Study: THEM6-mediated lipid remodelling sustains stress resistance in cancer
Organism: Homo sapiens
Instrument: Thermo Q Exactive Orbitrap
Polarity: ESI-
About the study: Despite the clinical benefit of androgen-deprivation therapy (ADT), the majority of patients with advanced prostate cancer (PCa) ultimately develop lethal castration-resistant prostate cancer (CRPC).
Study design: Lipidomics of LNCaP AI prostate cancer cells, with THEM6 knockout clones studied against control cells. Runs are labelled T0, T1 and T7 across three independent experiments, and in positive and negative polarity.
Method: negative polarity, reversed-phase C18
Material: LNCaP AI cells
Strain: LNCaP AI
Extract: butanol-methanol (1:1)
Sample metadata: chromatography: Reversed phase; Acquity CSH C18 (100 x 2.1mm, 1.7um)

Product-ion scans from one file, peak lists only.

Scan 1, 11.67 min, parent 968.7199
strong (>30%): 96.9698 194.9472 576.8044
medium (5-30%): 91.1089 176.9363 275.7531 314.3037 460.8185 619.8234 628.6417 778.7338 786.9431 915.4727

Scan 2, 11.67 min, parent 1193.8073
strong (>30%): 152.9961 283.2640 435.2545
medium (5-30%): 281.2481 437.2632 573.6882 701.5229 750.2827 1193.7990
weak (<5%): 88.9766

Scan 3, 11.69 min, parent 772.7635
strong (>30%): 96.9697 424.7975 442.8067 460.8185 478.8292
medium (5-30%): 125.1585 194.9464 492.7884 558.7999 576.8048

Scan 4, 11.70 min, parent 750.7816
strong (>30%): 96.9696 420.8243 438.8359 456.8474
medium (5-30%): 176.9360 194.9471 198.9183 216.9284 245.7410 318.8751 336.8880 402.8140

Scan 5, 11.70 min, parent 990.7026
strong (>30%): 96.9694 544.7548 598.7905 867.9670

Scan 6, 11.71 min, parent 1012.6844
strong (>30%): 96.9698 118.9397 229.0592 262.9016 324.9706 544.0148 718.7521

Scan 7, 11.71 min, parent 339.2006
strong (>30%): 339.2000
medium (5-30%): 96.9695
weak (<5%): 78.9589 87.8808 96.8788 129.9117 278.1190 302.8702

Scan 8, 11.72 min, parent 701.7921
strong (>30%): 96.9695 194.9466
medium (5-30%): 97.8828 115.0312 176.9359 209.7674

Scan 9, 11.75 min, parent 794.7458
strong (>30%): 96.9697 544.7566 580.7753
medium (5-30%): 77.0532 79.8935 176.9364 212.2155 216.9283 256.8745 407.8012 442.8045 464.7905 526.7463 562.7643

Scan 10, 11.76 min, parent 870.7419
strong (>30%): 96.9696 194.9473 442.8044 460.8196 478.8288 576.8073
medium (5-30%): 65.0728 167.1632 180.1731 189.1198 202.9821 359.8894 426.4797

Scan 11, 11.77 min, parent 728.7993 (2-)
strong (>30%): 194.9468 336.8877 434.8663
medium (5-30%): 129.3585 176.9359 177.1406 182.7512 216.9293 238.2292 318.8758 456.8488 576.8083 674.7791

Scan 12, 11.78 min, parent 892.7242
strong (>30%): 96.9697 526.7439 544.7565 580.7786 598.7884
medium (5-30%): 71.9557 127.1119 176.9362 194.9481 228.9283 543.7960 562.7683 802.6667
